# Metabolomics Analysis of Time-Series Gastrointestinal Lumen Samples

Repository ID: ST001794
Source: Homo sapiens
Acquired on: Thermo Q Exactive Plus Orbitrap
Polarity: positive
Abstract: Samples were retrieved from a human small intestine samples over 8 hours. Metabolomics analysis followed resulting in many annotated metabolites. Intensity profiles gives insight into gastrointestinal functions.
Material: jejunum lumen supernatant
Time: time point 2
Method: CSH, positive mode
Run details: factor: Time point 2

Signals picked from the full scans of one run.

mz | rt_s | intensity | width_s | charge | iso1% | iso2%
780.5723 | 309 | 1.3e5 | 3 | - | - | -
179.8967 | 309 | 1.0e5 | 3 | - | - | -
769.0561 | 310 | 2.5e5 | 4 | - | - | -
214.0644 | 310 | 1.3e5 | 4 | - | - | -
839.5504 | 310 | 1.2e5 | 2 | - | - | -
804.0500 | 310 | 1.1e5 | 2 | - | - | -
801.5455 | 310 | 1.4e5 | 5 | - | - | -
315.2112 | 310 | 1.3e5 | 4 | - | - | -
144.1751 | 311 | 1.6e5 | 2 | - | - | -
824.5525 | 311 | 9.2e4 | 6 | - | - | -
436.3285 | 311 | 1.4e5 | 9 | - | - | -
196.1598 | 312 | 1.5e5 | 4 | - | - | -
341.3177 | 312 | 1.7e5 | 3 | - | - | -
195.1865 | 312 | 9.3e4 | 6 | - | - | -
784.5876 | 313 | 9.5e4 | 4 | - | - | -
142.0043 | 313 | 3.8e5 | 54 | - | - | -
158.0351 | 313 | 1.1e5 | 3 | - | - | -
196.1205 | 314 | 1.0e5 | 15 | - | - | -
158.0195 | 314 | 9.7e4 | 6 | - | - | -
708.5142 | 315 | 3.5e5 | 4 | 1 | 56 | -
586.4403 | 315 | 2.8e5 | 4 | 1 | 31 | -
629.3751 | 315 | 2.0e5 | 3 | - | - | -
227.2074 | 315 | 8.8e4 | 12 | - | - | -
694.4985 | 315 | 4.2e5 | 3 | 1 | 44 | -
652.4522 | 315 | 2.8e5 | 4 | 1 | 48 | -
607.3935 | 315 | 2.5e5 | 4 | 1 | 41 | -
631.4984 | 315 | 1.5e5 | 3 | 1 | 57 | -
624.4205 | 315 | 1.2e5 | 3 | 1 | 61 | -
218.1523 | 315 | 8.5e4 | 4 | - | - | -
673.5456 | 316 | 1.9e5 | 4 | 1 | 61 | -
687.5617 | 316 | 1.9e5 | 3 | 1 | 55 | -
509.5057 | 316 | 1.2e5 | 3 | - | - | -
608.4225 | 316 | 8.9e4 | 2 | - | - | -
359.3282 | 316 | 1.1e5 | 2 | - | - | -
125.9867 | 316 | 9.6e4 | 5 | - | - | -
556.8623 | 316 | 8.3e4 | 10 | - | - | -
187.1268 | 316 | 8.0e4 | 11 | - | - | -
608.8787 | 317 | 1.6e5 | 16 | - | - | -
124.0874 | 317 | 1.0e5 | 5 | - | - | -
158.0649 | 317 | 8.9e4 | 3 | - | - | -
803.5464 | 318 | 3.9e5 | 15 | - | - | -
356.9106 | 318 | 2.7e5 | 19 | - | - | -
598.8501 | 318 | 1.7e5 | 5 | - | - | -
462.8750 | 318 | 1.0e5 | 4 | - | - | -
252.0467 | 318 | 2.0e5 | 15 | - | - | -
640.5896 | 318 | 9.8e4 | 3 | - | - | -
172.1339 | 318 | 8.0e4 | 4 | - | - | -
144.1389 | 318 | 7.8e4 | 4 | - | - | -
142.9967 | 319 | 2.7e5 | 66 | - | - | -
220.9350 | 319 | 2.5e5 | 19 | - | - | -
213.2286 | 319 | 1.7e5 | 3 | - | - | -
304.2621 | 319 | 9.9e4 | 3 | - | - | -
196.1185 | 319 | 9.7e4 | 7 | - | - | -
398.8989 | 319 | 1.4e5 | 12 | - | - | -
209.2019 | 319 | 1.1e5 | 3 | - | - | -
420.8865 | 320 | 3.3e5 | 17 | - | - | -
211.1943 | 320 | 1.4e5 | 10 | - | - | -
447.9055 | 320 | 8.9e4 | 4 | - | - | -
198.2351 | 320 | 8.1e4 | 4 | - | - | -
488.8742 | 321 | 2.0e5 | 17 | - | - | -
243.9425 | 321 | 8.7e4 | 7 | - | - | -
136.1054 | 321 | 7.3e4 | 3 | - | - | -
366.3744 | 321 | 1.2e5 | 6 | - | - | -
478.8452 | 321 | 1.0e5 | 13 | - | - | -
140.9972 | 321 | 9.2e4 | 12 | - | - | -
199.1813 | 321 | 8.6e4 | 13 | - | - | -
339.3464 | 321 | 8.5e4 | 3 | - | - | -
188.1287 | 321 | 8.1e4 | 4 | - | - | -
239.1495 | 321 | 7.5e4 | 8 | - | - | -
342.8698 | 321 | 7.5e4 | 9 | - | - | -
482.8579 | 321 | 7.3e4 | 8 | - | - | -
472.9038 | 322 | 2.9e5 | 17 | - | - | -
225.2100 | 322 | 2.6e5 | 19 | - | - | -
804.5494 | 322 | 2.5e5 | 16 | - | - | -
414.8699 | 322 | 1.2e5 | 9 | - | - | -
524.8455 | 322 | 1.1e5 | 4 | - | - | -
198.1340 | 322 | 9.1e4 | 3 | - | - | -
217.1055 | 322 | 2.0e5 | 17 | - | - | -
278.8943 | 322 | 1.7e5 | 18 | - | - | -
164.9307 | 322 | 1.3e5 | 7 | - | - | -
346.8821 | 322 | 1.2e5 | 14 | - | - | -
530.8625 | 322 | 1.2e5 | 4 | - | - | -
334.2364 | 322 | 1.2e5 | 11 | - | - | -
130.1619 | 322 | 1.1e5 | 7 | - | - | -
546.8328 | 322 | 8.2e4 | 10 | - | - | -
216.9235 | 323 | 4.7e5 | 18 | - | - | -
415.2739 | 323 | 2.8e5 | 19 | - | - | -
430.2450 | 323 | 2.5e5 | 17 | - | - | -
158.9646 | 323 | 2.5e5 | 19 | - | - | -
214.1196 | 323 | 1.0e5 | 3 | - | - | -
292.2270 | 323 | 8.8e4 | 4 | - | - | -
196.1619 | 323 | 1.3e5 | 5 | - | - | -
158.0635 | 323 | 7.9e4 | 7 | - | - | -
198.1968 | 324 | 1.3e5 | 4 | - | - | -
410.8575 | 324 | 1.1e5 | 4 | - | - | -
196.2215 | 324 | 1.1e5 | 12 | - | - | -
142.1596 | 324 | 1.0e5 | 8 | - | - | -
396.4215 | 324 | 1.2e5 | 3 | - | - | -
199.1835 | 324 | 7.9e4 | 16 | - | - | -
352.8990 | 325 | 2.6e5 | 18 | - | - | -
239.2255 | 325 | 1.6e5 | 10 | - | - | -
354.8958 | 325 | 1.0e5 | 5 | - | - | -
214.9527 | 325 | 1.0e5 | 3 | - | - | -
422.8833 | 325 | 1.0e5 | 8 | - | - | -
391.2997 | 325 | 7.7e4 | 2 | - | - | -
218.9206 | 325 | 1.9e5 | 19 | - | - | -
466.8867 | 325 | 1.6e5 | 18 | - | - | -
432.2399 | 325 | 7.7e4 | 8 | - | - | -
276.1997 | 325 | 7.6e4 | 7 | - | - | -
540.8912 | 326 | 2.3e5 | 15 | - | - | -
180.1601 | 326 | 1.6e5 | 7 | - | - | -
284.9113 | 326 | 1.2e5 | 5 | - | - | -
492.8857 | 326 | 9.0e4 | 3 | - | - | -
157.9907 | 326 | 8.4e4 | 6 | - | - | -
449.1555 | 326 | 8.8e4 | 8 | - | - | -
258.1507 | 327 | 1.4e5 | 20 | - | - | -
237.0770 | 327 | 1.3e5 | 6 | - | - | -
158.0199 | 327 | 1.3e5 | 6 | - | - | -
626.3510 | 327 | 9.8e4 | 11 | - | - | -
456.8578 | 327 | 9.7e4 | 2 | - | - | -
140.1269 | 327 | 8.1e4 | 4 | - | - | -
198.1950 | 327 | 1.3e5 | 6 | - | - | -
243.9423 | 327 | 8.5e4 | 3 | - | - | -
294.9399 | 327 | 2.2e5 | 18 | - | - | -
424.8980 | 327 | 2.0e5 | 17 | - | - | -
173.0791 | 327 | 1.7e5 | 12 | - | - | -
498.9028 | 327 | 1.3e5 | 4 | - | - | -
230.1412 | 327 | 8.1e4 | 8 | - | - | -
430.9152 | 328 | 4.6e5 | 18 | - | - | -
320.2572 | 328 | 4.1e5 | 18 | 1 | 20 | -
318.2416 | 328 | 2.7e5 | 17 | - | - | -
214.1130 | 328 | 2.2e5 | 4 | - | - | -
336.2520 | 328 | 1.8e5 | 17 | - | - | -
534.8741 | 328 | 1.4e5 | 3 | - | - | -
469.3303 | 328 | 1.2e5 | 4 | - | - | -
352.2472 | 328 | 1.0e5 | 10 | - | - | -
157.0841 | 328 | 7.7e4 | 15 | - | - | -
214.9579 | 328 | 1.8e5 | 5 | - | - | -
196.1599 | 328 | 1.6e5 | 17 | - | - | -
140.0687 | 328 | 9.7e4 | 2 | - | - | -
198.9575 | 328 | 8.5e4 | 4 | - | - | -
183.1945 | 328 | 8.1e4 | 6 | - | - | -
128.9540 | 328 | 7.9e4 | 15 | - | - | -
449.3388 | 329 | 1.9e5 | 3 | 1 | 40 | -
218.0851 | 329 | 1.1e5 | 13 | - | - | -
214.1198 | 329 | 8.8e4 | 6 | - | - | -
142.0043 | 330 | 3.5e5 | 6 | - | - | -
931.4906 | 330 | 2.3e5 | 7 | 1 | 64 | -
138.0919 | 330 | 1.0e5 | 8 | - | - | -
252.2329 | 330 | 8.7e4 | 7 | - | - | -
214.1511 | 330 | 3.4e5 | 5 | - | - | -
422.3280 | 330 | 1.7e5 | 9 | - | - | -
520.4379 | 330 | 1.6e5 | 5 | - | - | -
291.2441 | 330 | 1.4e5 | 5 | - | - | -
220.0517 | 330 | 1.3e5 | 14 | - | - | -
548.4691 | 330 | 1.2e5 | 6 | - | - | -
187.0582 | 331 | 2.7e5 | 35 | - | - | -
258.0985 | 331 | 2.0e5 | 33 | - | - | -
383.3646 | 331 | 1.6e5 | 7 | - | - | -
298.2752 | 331 | 1.4e5 | 12 | - | - | -
481.2942 | 331 | 1.1e5 | 4 | - | - | -
460.2712 | 331 | 1.1e5 | 6 | - | - | -
312.2545 | 331 | 1.1e5 | 5 | - | - | -
130.1617 | 331 | 1.0e5 | 8 | - | - | -
215.0361 | 331 | 8.6e4 | 10 | - | - | -
300.1458 | 331 | 4.4e5 | 168 | - | - | -
1524.0766 | 331 | 3.9e5 | 4 | 1 | 130 | 65
187.0623 | 331 | 3.5e5 | 53 | - | - | -
480.3973 | 331 | 3.0e5 | 8 | - | - | -
1182.2796 | 331 | 3.0e5 | 5 | - | - | -
144.8814 | 331 | 2.9e5 | 4 | - | - | -
192.1393 | 331 | 2.7e5 | 20 | - | - | -
824.6402 | 331 | 2.6e5 | 3 | 1 | 42 | -
795.5857 | 331 | 2.6e5 | 3 | - | - | -
341.3175 | 331 | 2.5e5 | 7 | - | - | -
1546.0566 | 331 | 2.3e5 | 5 | 1 | 109 | 55
1568.0389 | 331 | 2.2e5 | 5 | - | - | -
350.2553 | 331 | 2.2e5 | 12 | - | - | -
327.2909 | 331 | 2.0e5 | 4 | - | - | -
450.3592 | 331 | 2.0e5 | 9 | - | - | -
1519.1213 | 331 | 1.9e5 | 4 | 1 | 95 | -
144.8850 | 331 | 1.8e5 | 4 | - | - | -
225.1968 | 331 | 1.7e5 | 10 | - | - | -
853.4740 | 331 | 1.5e5 | 3 | - | - | -
385.3803 | 331 | 1.5e5 | 8 | - | - | -
754.5601 | 331 | 1.5e5 | 3 | - | - | -
789.5009 | 331 | 1.4e5 | 5 | - | - | -
192.1462 | 331 | 1.4e5 | 4 | - | - | -
399.3959 | 331 | 1.2e5 | 5 | - | - | -
281.2680 | 331 | 1.1e5 | 5 | - | - | -
731.6080 | 331 | 1.1e5 | 2 | - | - | -
416.3749 | 331 | 1.0e5 | 6 | - | - | -
375.3231 | 331 | 9.6e4 | 4 | - | - | -
512.5055 | 331 | 9.5e4 | 3 | - | - | -
145.1325 | 331 | 8.5e4 | 3 | - | - | -
192.3970 | 331 | 7.4e4 | 3 | - | - | -
241.1744 | 332 | 2.3e5 | 10 | - | - | -
315.2112 | 332 | 1.7e5 | 11 | - | - | -
401.3753 | 332 | 1.1e5 | 3 | - | - | -
192.3921 | 332 | 1.1e5 | 4 | - | - | -
438.3499 | 332 | 3.4e5 | 11 | - | - | -
357.3125 | 332 | 9.9e4 | 4 | - | - | -
166.0981 | 332 | 9.1e4 | 3 | - | - | -
582.5462 | 333 | 3.0e5 | 4 | - | - | -
359.3281 | 333 | 2.2e5 | 5 | - | - | -
857.4858 | 333 | 1.7e5 | 4 | - | - | -
294.2439 | 333 | 1.7e5 | 8 | - | - | -
297.2630 | 333 | 1.4e5 | 6 | - | - | -
1220.8350 | 333 | 1.3e5 | 3 | - | - | -
1183.2835 | 333 | 9.2e4 | 3 | - | - | -
863.5034 | 333 | 4.9e5 | 7 | 1 | 43 | -
228.1056 | 333 | 2.9e5 | 54 | - | - | -
1569.0422 | 333 | 2.3e5 | 4 | - | - | -
562.5214 | 333 | 1.6e5 | 2 | - | - | -
198.1968 | 333 | 1.3e5 | 8 | - | - | -
310.2389 | 333 | 1.1e5 | 5 | - | - | -
157.9915 | 333 | 1.1e5 | 5 | - | - | -
197.1682 | 333 | 9.6e4 | 11 | - | - | -
343.3331 | 333 | 3.5e5 | 7 | 1 | 34 | -
475.4164 | 333 | 3.2e5 | 3 | 1 | 45 | -
576.5374 | 333 | 2.0e5 | 3 | - | - | -
1181.7809 | 333 | 1.9e5 | 3 | 1 | 107 | -
419.3534 | 333 | 1.0e5 | 3 | - | - | -
196.1565 | 333 | 8.8e4 | 9 | - | - | -
1221.8350 | 334 | 2.4e5 | 3 | - | - | -
1264.9017 | 334 | 2.1e5 | 2 | 1 | 110 | -
196.1810 | 334 | 1.8e5 | 51 | - | - | -
304.1782 | 334 | 1.4e5 | 4 | - | - | -
1279.9190 | 334 | 1.2e5 | 2 | - | - | -
436.3289 | 334 | 1.7e5 | 14 | - | - | -
999.4791 | 334 | 1.2e5 | 3 | - | - | -
268.2277 | 335 | 9.0e4 | 6 | - | - | -
160.0150 | 335 | 1.0e5 | 2 | - | - | -
198.1774 | 336 | 2.8e5 | 41 | - | - | -
159.0271 | 336 | 1.3e5 | 30 | - | - | -
196.1216 | 336 | 9.6e4 | 9 | - | - | -
513.3724 | 336 | 4.2e5 | 4 | 1 | 37 | -
178.1233 | 336 | 1.3e5 | 8 | - | - | -
232.1151 | 336 | 1.1e5 | 47 | - | - | -
122.0968 | 336 | 1.1e5 | 3 | - | - | -
397.3800 | 336 | 8.9e4 | 9 | - | - | -
760.5879 | 337 | 2.3e5 | 4 | 1 | 48 | -
449.3390 | 337 | 2.0e5 | 18 | 1 | 48 | -
214.0631 | 337 | 1.1e5 | 4 | - | - | -
158.0187 | 337 | 1.0e5 | 4 | - | - | -
160.0316 | 337 | 1.0e5 | 9 | - | - | -
283.2835 | 337 | 7.5e4 | 9 | - | - | -
164.1369 | 337 | 1.3e5 | 2 | - | - | -
239.1495 | 338 | 7.8e4 | 10 | - | - | -
158.0199 | 339 | 1.3e5 | 7 | - | - | -
214.1163 | 339 | 1.0e5 | 8 | - | - | -
196.1619 | 339 | 1.5e5 | 4 | - | - | -
214.0644 | 339 | 1.2e5 | 9 | - | - | -
214.0572 | 339 | 8.4e4 | 4 | - | - | -
142.1595 | 340 | 9.5e4 | 6 | - | - | -
415.2126 | 340 | 8.7e4 | 2 | - | - | -
198.2374 | 340 | 7.7e4 | 11 | - | - | -
158.0642 | 340 | 7.5e4 | 13 | - | - | -
173.0791 | 341 | 1.7e5 | 7 | - | - | -
140.9978 | 341 | 9.9e4 | 16 | - | - | -
136.1054 | 341 | 8.8e4 | 4 | - | - | -
546.8322 | 341 | 7.8e4 | 6 | - | - | -
212.2023 | 341 | 7.8e4 | 3 | - | - | -
275.2785 | 342 | 8.2e4 | 20 | - | - | -
563.4688 | 342 | 2.2e5 | 4 | - | - | -
585.4508 | 342 | 1.7e5 | 3 | 1 | 18 | -
608.5262 | 342 | 1.0e5 | 3 | - | - | -
218.1521 | 342 | 9.6e4 | 14 | - | - | -
196.1186 | 342 | 9.3e4 | 6 | - | - | -
186.2224 | 343 | 1.3e5 | 13 | - | - | -
598.8498 | 343 | 1.2e5 | 7 | - | - | -
448.3514 | 343 | 9.9e4 | 2 | - | - | -
449.1554 | 343 | 7.9e4 | 5 | - | - | -
650.5732 | 343 | 9.7e4 | 3 | - | - | -
155.1547 | 343 | 8.3e4 | 3 | - | - | -
498.9026 | 343 | 1.2e5 | 8 | - | - | -
522.5991 | 344 | 2.7e5 | 5 | 1 | 49 | -
398.8990 | 344 | 1.4e5 | 15 | - | - | -
805.5525 | 344 | 1.0e5 | 4 | - | - | -
560.5032 | 344 | 9.9e4 | 4 | - | - | -
122.0968 | 344 | 1.2e5 | 3 | - | - | -
164.9307 | 344 | 1.2e5 | 6 | - | - | -
284.9113 | 344 | 1.2e5 | 10 | - | - | -
196.1211 | 344 | 8.9e4 | 3 | - | - | -
366.3744 | 345 | 8.3e4 | 4 | - | - | -
140.1268 | 345 | 7.5e4 | 2 | - | - | -
304.8956 | 345 | 8.2e4 | 7 | - | - | -
186.0545 | 345 | 7.7e4 | 5 | - | - | -
196.2222 | 346 | 8.6e4 | 3 | - | - | -
220.9350 | 346 | 2.6e5 | 27 | - | - | -
214.9576 | 346 | 1.3e5 | 6 | - | - | -
304.2622 | 346 | 1.2e5 | 9 | - | - | -
187.1269 | 346 | 1.1e5 | 5 | - | - | -
158.0644 | 346 | 8.9e4 | 5 | - | - | -
602.8620 | 347 | 8.6e4 | 3 | - | - | -
592.8333 | 347 | 8.2e4 | 5 | - | - | -
214.0302 | 347 | 4.8e5 | 4 | - | - | -
786.6028 | 347 | 1.2e5 | 4 | 1 | 65 | -
456.8577 | 347 | 1.1e5 | 5 | - | - | -
196.2195 | 347 | 1.1e5 | 3 | - | - | -
302.1415 | 347 | 1.1e5 | 3 | - | - | -
385.3806 | 347 | 9.6e4 | 7 | - | - | -
292.2271 | 347 | 8.7e4 | 6 | - | - | -
214.1095 | 348 | 2.7e5 | 16 | - | - | -
214.0678 | 348 | 2.0e5 | 2 | - | - | -
214.1173 | 348 | 1.4e5 | 2 | - | - | -
140.0687 | 348 | 8.2e4 | 9 | - | - | -
378.2993 | 348 | 8.1e4 | 7 | - | - | -
218.9206 | 348 | 1.8e5 | 26 | - | - | -
196.1788 | 348 | 1.4e5 | 45 | - | - | -
478.8456 | 348 | 1.0e5 | 4 | - | - | -
214.0620 | 348 | 1.0e5 | 2 | - | - | -
449.1560 | 348 | 9.2e4 | 2 | - | - | -
321.2605 | 348 | 7.8e4 | 5 | - | - | -
803.5466 | 349 | 4.4e5 | 12 | 1 | 49 | -
125.1078 | 349 | 4.0e5 | 71 | - | - | -
225.2100 | 349 | 2.8e5 | 26 | - | - | -
540.8913 | 349 | 2.3e5 | 27 | - | - | -
436.3290 | 349 | 1.5e5 | 13 | - | - | -
745.6244 | 349 | 1.4e5 | 4 | - | - | -
346.8821 | 349 | 1.4e5 | 24 | - | - | -
199.1819 | 349 | 9.9e4 | 8 | - | - | -
608.8787 | 349 | 1.8e5 | 25 | - | - | -
196.1620 | 349 | 1.7e5 | 11 | - | - | -
158.1909 | 349 | 1.2e5 | 11 | - | - | -
237.0770 | 349 | 1.1e5 | 3 | - | - | -
469.3305 | 349 | 1.1e5 | 4 | - | - | -
230.1413 | 349 | 8.2e4 | 18 | - | - | -
462.8749 | 349 | 8.0e4 | 17 | - | - | -
188.0548 | 350 | 3.2e5 | 151 | - | - | -
356.9106 | 350 | 2.8e5 | 27 | - | - | -
488.8743 | 350 | 2.0e5 | 25 | - | - | -
422.8836 | 350 | 1.2e5 | 6 | - | - | -
211.1944 | 350 | 1.2e5 | 10 | - | - | -
130.1618 | 350 | 1.0e5 | 9 | - | - | -
215.0350 | 350 | 7.8e4 | 9 | - | - | -
424.8982 | 350 | 1.8e5 | 26 | - | - | -
556.8623 | 350 | 1.1e5 | 5 | - | - | -
214.0678 | 351 | 1.6e5 | 12 | - | - | -
354.8958 | 351 | 9.6e4 | 4 | - | - | -
214.1447 | 351 | 4.4e5 | 6 | - | - | -
352.8989 | 352 | 3.0e5 | 25 | - | - | -
472.9038 | 352 | 2.8e5 | 26 | - | - | -
603.3142 | 352 | 2.7e5 | 5 | 1 | 48 | 11
547.3471 | 352 | 2.5e5 | 5 | 1 | 43 | -
697.4375 | 352 | 9.8e4 | 3 | - | - | -
936.7542 | 352 | 8.5e4 | 4 | - | - | -
228.1971 | 352 | 8.3e4 | 11 | - | - | -
214.1509 | 352 | 4.3e5 | 6 | - | - | -
675.4565 | 352 | 2.2e5 | 4 | 1 | 49 | -
977.6196 | 352 | 1.6e5 | 3 | 1 | 63 | 55
243.9425 | 352 | 1.0e5 | 6 | - | - | -
748.5458 | 352 | 8.0e4 | 3 | - | - | -
574.5193 | 353 | 3.5e5 | 4 | 1 | 49 | -
552.5370 | 353 | 2.0e5 | 4 | 1 | 38 | -
152.9476 | 353 | 8.6e4 | 8 | - | - | -
334.2365 | 353 | 1.1e5 | 2 | - | - | -
577.4459 | 353 | 9.1e4 | 5 | - | - | -
941.7087 | 354 | 1.1e5 | 3 | 1 | 77 | -
198.2371 | 354 | 8.6e4 | 14 | - | - | -
572.4908 | 354 | 8.2e4 | 4 | - | - | -
676.8667 | 354 | 7.6e4 | 17 | - | - | -
278.8943 | 354 | 1.9e5 | 26 | - | - | -
239.1496 | 354 | 9.5e4 | 4 | - | - | -
412.8549 | 354 | 9.0e4 | 4 | - | - | -
492.8860 | 354 | 8.3e4 | 10 | - | - | -
490.8716 | 354 | 7.3e4 | 12 | - | - | -
158.0353 | 354 | 1.1e5 | 9 | - | - | -
215.1058 | 354 | 1.1e5 | 19 | - | - | -
128.9539 | 354 | 9.0e4 | 9 | - | - | -
336.2521 | 355 | 1.9e5 | 21 | - | - | -
534.8742 | 355 | 1.7e5 | 9 | - | - | -
167.1549 | 355 | 1.3e5 | 9 | - | - | -
198.9574 | 355 | 8.3e4 | 3 | - | - | -
157.0841 | 355 | 8.1e4 | 5 | - | - | -
294.9399 | 356 | 2.4e5 | 26 | - | - | -
239.2255 | 356 | 1.9e5 | 19 | - | - | -
186.2224 | 356 | 1.1e5 | 2 | - | - | -
626.3510 | 356 | 8.9e4 | 5 | - | - | -
624.6425 | 356 | 2.4e5 | 3 | 1 | 25 | -
582.5955 | 356 | 2.4e5 | 3 | - | - | -
283.2755 | 356 | 2.4e5 | 55 | - | - | -
638.6580 | 356 | 2.3e5 | 3 | - | - | -
515.4146 | 356 | 2.3e5 | 4 | 1 | 40 | -
553.3706 | 356 | 2.0e5 | 4 | - | - | -
602.5200 | 356 | 1.9e5 | 3 | 1 | 49 | -
616.5353 | 356 | 1.7e5 | 4 | 1 | 28 | -
927.6741 | 356 | 1.4e5 | 2 | - | - | -
227.2073 | 356 | 1.1e5 | 2 | - | - | -
196.2219 | 356 | 9.3e4 | 7 | - | - | -
559.5194 | 357 | 2.8e5 | 4 | 1 | 50 | -
415.2739 | 357 | 2.6e5 | 25 | - | - | -
200.1927 | 357 | 1.8e5 | 52 | - | - | -
668.6209 | 357 | 1.4e5 | 3 | 1 | 27 | -
383.3643 | 357 | 1.0e5 | 4 | - | - | -
291.2441 | 357 | 9.5e4 | 2 | - | - | -
320.2572 | 357 | 3.7e5 | 25 | - | - | -
252.0467 | 357 | 2.4e5 | 22 | - | - | -
217.1055 | 357 | 2.0e5 | 25 | - | - | -
138.0919 | 357 | 1.1e5 | 3 | - | - | -
